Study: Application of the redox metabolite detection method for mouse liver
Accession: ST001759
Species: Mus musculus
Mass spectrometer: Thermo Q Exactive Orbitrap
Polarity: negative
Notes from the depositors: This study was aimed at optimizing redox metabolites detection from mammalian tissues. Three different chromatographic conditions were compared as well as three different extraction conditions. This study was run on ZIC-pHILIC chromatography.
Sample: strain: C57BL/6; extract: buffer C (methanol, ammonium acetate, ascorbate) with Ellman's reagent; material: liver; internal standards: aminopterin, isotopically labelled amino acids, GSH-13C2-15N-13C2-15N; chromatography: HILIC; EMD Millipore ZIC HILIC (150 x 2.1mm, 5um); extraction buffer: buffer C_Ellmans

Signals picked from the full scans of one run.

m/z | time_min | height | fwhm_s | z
82.770 | 9.59 | 5.8e4 | 28 | -
291.049 | 9.59 | 4.5e4 | 10 | -
114.056 | 9.59 | 4.4e4 | 18 | -
137.024 | 9.59 | 4.0e4 | 22 | -
356.976 | 9.59 | 3.9e4 | 15 | -
280.020 | 9.62 | 1.2e5 | 9 | -
184.961 | 9.62 | 6.3e4 | 162 | -
169.087 | 9.62 | 5.9e4 | 21 | -
142.999 | 9.62 | 5.4e4 | 16 | -
185.082 | 9.62 | 5.1e4 | 16 | -
557.082 | 9.62 | 4.9e4 | 21 | -
159.030 | 9.62 | 4.2e4 | 24 | -
173.082 | 9.62 | 3.9e4 | 6 | -
168.028 | 9.64 | 3.7e5 | 13 | -
174.041 | 9.64 | 3.2e5 | 13 | -
257.982 | 9.64 | 2.7e5 | 3 | -
286.060 | 9.64 | 2.1e5 | 3 | -
188.963 | 9.64 | 1.6e5 | 13 | -
196.984 | 9.64 | 1.5e5 | 171 | -
285.002 | 9.64 | 1.1e5 | 9 | -
335.075 | 9.64 | 1.1e5 | 12 | -
485.021 | 9.64 | 1.0e5 | 9 | -
254.078 | 9.64 | 9.4e4 | 34 | -
443.065 | 9.64 | 6.2e4 | 9 | -
244.960 | 9.64 | 5.0e4 | 6 | -
208.020 | 9.64 | 4.6e4 | 10 | -
328.974 | 9.64 | 4.5e4 | 8 | -
228.205 | 9.64 | 4.4e4 | 24 | -
227.072 | 9.64 | 4.3e4 | 11 | -
170.028 | 9.64 | 4.2e4 | 27 | -
315.081 | 9.67 | 1.1e5 | 7 | 1
226.534 | 9.67 | 1.0e5 | 8 | 2
152.060 | 9.67 | 7.9e4 | 15 | -
122.033 | 9.67 | 4.8e4 | 22 | -
264.109 | 9.67 | 4.1e4 | 10 | -
637.033 | 9.69 | 4.0e4 | 6 | -
836.143 | 9.69 | 8.8e4 | 10 | 1
202.004 | 9.69 | 7.5e4 | 13 | -
147.043 | 9.69 | 6.6e4 | 12 | -
266.940 | 9.69 | 6.0e4 | 12 | -
